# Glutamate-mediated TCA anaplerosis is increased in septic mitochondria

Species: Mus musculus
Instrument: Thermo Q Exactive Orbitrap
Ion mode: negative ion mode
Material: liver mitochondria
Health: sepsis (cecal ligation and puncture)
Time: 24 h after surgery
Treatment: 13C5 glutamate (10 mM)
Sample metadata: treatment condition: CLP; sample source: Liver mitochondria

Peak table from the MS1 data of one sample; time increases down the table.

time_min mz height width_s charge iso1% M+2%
9.38 474.223 2.6e5 9 1 21 -
9.39 341.110 4.1e6 42 - - -
9.40 300.041 8.4e5 28 1 9 -
9.42 235.110 1.0e6 13 1 14 -
9.42 278.116 6.4e5 9 - - -
9.43 78.959 4.2e6 15 - - -
9.43 137.025 2.9e5 262 - - -
9.43 215.054 2.7e5 25 - - -
9.45 110.986 5.3e6 3 - - -
9.45 332.111 2.9e5 9 - - -
9.46 291.103 5.6e5 9 1 13 -
9.48 127.015 2.2e6 77 - - -
9.48 75.009 2.1e6 203 - - -
9.48 159.103 2.0e6 167 - - -
9.48 126.031 2.7e5 291 - - -
9.48 344.184 2.2e5 9 - - -
9.49 100.004 2.4e5 71 - - -
9.50 306.068 2.4e5 7 - - -
9.53 670.176 2.4e5 12 1 29 -
9.54 254.079 2.4e5 8 - - -
9.55 192.989 3.7e6 6 - - -
9.55 360.125 6.8e5 9 1 18 -
9.55 350.042 5.2e5 14 1 12 -
9.55 426.037 2.2e5 10 - - -
9.56 272.090 1.7e6 9 1 12 -
9.56 410.063 8.6e5 14 - - -
9.56 273.147 8.3e5 9 1 13 -
9.56 462.035 5.2e5 8 1 12 -
9.56 635.144 4.5e5 5 1 23 -
9.56 288.067 3.6e5 9 - - -
9.56 613.162 2.5e5 5 1 35 -
9.56 344.033 2.5e5 12 - - -
9.56 294.185 2.3e5 17 - - -
9.57 440.053 1.0e6 8 1 12 -
9.57 230.945 3.9e5 16 - - -
9.57 307.075 3.5e5 9 - - -
9.57 316.116 2.9e5 8 - - -
9.57 418.071 2.7e5 6 - - -
9.58 208.984 2.6e5 16 - - -
9.59 222.979 4.3e5 11 - - -
9.60 192.989 4.3e6 13 1 3 -
9.60 260.105 1.5e6 15 - - -
9.60 378.936 2.9e5 11 - - -
9.60 374.195 2.4e5 12 - - -
9.61 244.961 2.8e6 12 1 3 -
9.61 326.964 4.4e5 13 - - -
9.61 212.934 4.2e5 12 - - -
9.61 362.122 3.2e5 6 - - -
9.62 274.993 9.1e5 21 1 6 -
9.62 168.944 4.5e5 19 - - -
9.63 237.015 2.1e6 21 1 6 -
9.63 453.103 7.8e5 16 - - -
9.64 319.019 3.8e5 22 - - -
9.64 285.038 2.5e5 17 - - -
9.66 214.971 2.7e5 22 - - -
9.66 274.980 2.1e5 18 - - -
9.67 166.018 4.0e5 10 - - -
9.68 296.974 8.3e5 23 1 6 -
9.72 422.096 2.4e5 11 1 28 -
9.73 270.111 2.9e5 8 - - -
9.73 318.150 2.5e5 9 - - -
9.74 310.103 4.7e6 9 - - -
9.74 122.025 1.7e6 281 1 7 -
9.74 392.107 5.6e5 8 1 14 -
9.74 163.004 2.5e5 22 - - -
9.75 94.030 1.3e6 288 - - -
9.75 162.020 5.7e5 149 - - -
9.75 119.025 2.1e5 264 - - -
9.76 118.030 4.3e5 304 - - -
9.81 341.110 4.4e6 90 - - -
9.82 217.084 7.0e5 10 - - -
9.83 160.999 4.1e5 26 - - -
9.85 401.132 1.9e6 123 - - -
9.85 279.085 1.6e6 14 1 10 9
9.85 185.044 4.4e6 30 - - -
9.85 540.281 3.5e5 8 - - -
9.87 402.135 3.1e5 108 - - -
9.89 311.108 6.3e5 19 1 14 -
9.91 195.964 2.2e5 15 - - -
9.94 151.063 3.8e6 2 - - -
9.94 278.163 9.0e5 9 1 7 -
9.94 355.150 3.2e5 9 1 19 -
9.94 330.168 2.5e5 11 - - -
9.95 273.147 3.7e6 9 1 13 -
9.95 304.131 2.1e6 8 1 17 -
9.95 386.135 2.2e5 8 - - -
9.96 241.120 2.6e5 9 - - -
9.99 185.044 4.1e6 7 - - -
9.99 151.063 4.0e6 10 - - -
9.99 164.003 5.2e5 12 - - -
10.00 322.046 5.8e5 17 1 12 -
10.00 133.992 2.6e5 6 - - -
10.02 274.121 2.0e6 19 1 14 -
10.04 119.947 2.5e5 16 - - -
10.05 143.992 1.8e6 16 1 3 -
10.05 236.041 2.4e5 16 - - -
10.06 146.966 1.4e6 8 - - -
10.07 404.106 6.9e5 15 1 13 -
10.08 187.073 3.2e5 14 - - -
10.09 188.018 1.8e6 16 - - -
10.10 130.051 1.6e6 13 1 6 -
10.10 88.041 2.8e5 14 - - -
10.10 212.055 2.5e5 14 - - -
10.12 279.136 4.5e5 12 - - -
10.13 229.013 4.3e5 13 - - -
10.15 267.097 2.4e6 12 1 12 -
10.15 346.163 2.3e5 22 - - -
10.17 227.105 2.4e5 11 - - -
10.18 342.113 5.7e5 124 - - -
10.18 349.100 3.6e5 11 1 16 -
10.18 344.184 2.3e5 16 - - -
10.20 233.067 3.9e5 91 - - -
10.22 316.189 4.3e5 15 1 20 -
10.23 335.085 6.1e5 10 - - -
10.23 302.137 2.9e5 7 - - -
10.25 253.082 3.6e6 11 1 9 1
10.25 306.147 1.5e6 10 - - -
10.25 113.036 2.1e5 10 - - -
10.26 151.063 4.5e6 9 - - -
10.26 231.099 4.0e6 11 1 10 1
10.26 213.089 2.1e6 10 1 10 -
10.26 116.072 9.4e5 12 - - -
10.26 169.099 2.4e5 9 - - -
10.27 305.019 3.3e5 8 - - -
10.29 106.070 5.1e5 137 - - -
10.29 178.052 2.1e5 203 - - -
10.30 127.015 2.0e6 181 - - -
10.30 662.103 4.9e5 9 1 26 -
10.30 187.109 3.7e5 145 - - -
10.30 423.114 3.4e5 121 - - -
10.30 110.976 8.8e5 16 - - -
10.33 300.194 5.3e5 9 1 15 -
10.34 387.028 3.5e5 118 - - -
10.34 300.103 2.8e5 8 - - -
10.35 173.045 1.6e6 88 - - -
10.35 387.190 2.8e5 19 - - -
10.39 263.072 3.5e6 13 1 10 5
10.41 115.040 9.4e5 26 - - -
10.41 316.153 4.7e5 11 1 15 22
10.43 151.063 4.4e6 50 - - -
10.43 286.178 7.2e5 59 1 14 -
10.43 330.168 6.0e5 10 1 14 -
10.43 259.023 6.0e5 17 1 9 -
10.43 375.155 4.2e5 18 1 18 -
10.43 364.120 2.3e5 8 - - -
10.44 293.152 5.2e6 19 - - -
10.44 255.049 5.8e5 86 - - -
10.44 277.093 2.6e5 65 - - -
10.44 169.012 2.4e5 60 - - -
10.45 393.156 6.3e5 9 1 18 33
10.45 417.201 3.4e5 9 1 24 -
10.46 357.179 1.2e6 8 1 16 -
10.47 445.158 4.2e5 73 - - -
10.48 294.155 7.9e5 19 1 6 -
10.48 401.206 2.4e5 9 - - -
10.49 305.024 1.1e6 160 1 10 -
10.49 442.269 6.6e5 11 1 22 -
10.49 502.290 3.3e5 11 - - -
10.49 478.246 2.5e5 12 - - -
10.49 134.025 2.3e5 188 - - -
10.51 201.089 2.2e6 11 1 9 -
10.52 349.050 3.6e5 83 1 16 -
10.52 150.056 3.1e5 448 - - -
10.52 317.077 2.3e5 13 - - -
10.53 295.095 2.8e6 14 1 16 -
10.53 277.124 9.7e5 10 1 12 -
10.53 331.142 8.6e5 14 1 17 -
10.53 168.067 2.1e5 67 - - -
10.54 313.100 2.2e5 6 - - -
10.55 343.131 1.3e6 16 - - -
10.58 344.134 2.7e5 16 - - -
10.59 296.185 2.8e5 43 - - -
10.60 183.028 3.5e5 46 - - -
10.63 290.116 1.3e6 16 1 15 -
10.63 311.108 9.4e5 15 1 15 -
10.68 625.162 4.0e5 8 1 25 -
10.68 230.074 2.5e5 43 - - -
10.68 227.055 2.5e5 43 - - -
10.69 358.200 3.0e5 15 - - -
10.71 119.035 7.7e5 39 - - -
10.71 334.178 3.0e5 30 - - -
10.71 363.216 2.6e5 16 - - -
10.71 302.137 4.2e5 13 - - -
10.71 267.097 2.4e5 14 - - -
10.72 201.125 6.2e5 13 1 9 -
10.72 327.119 6.0e5 12 - - -
10.72 309.110 4.0e5 9 1 19 -
10.72 349.100 2.8e5 13 - - -
10.72 374.231 2.4e5 9 - - -
10.73 229.070 3.0e6 41 - - -
10.73 346.163 2.4e5 22 - - -
10.74 314.210 9.0e5 11 1 15 -
10.74 311.074 2.7e5 43 - - -
10.76 267.047 9.5e5 116 - - -
10.79 401.206 2.7e5 10 1 17 -
10.81 282.104 2.4e6 15 1 5 -
10.81 272.126 2.4e5 12 - - -
10.82 277.087 4.6e6 15 1 10 4
10.82 385.211 2.6e5 11 - - -
10.84 288.121 2.4e5 11 - - -
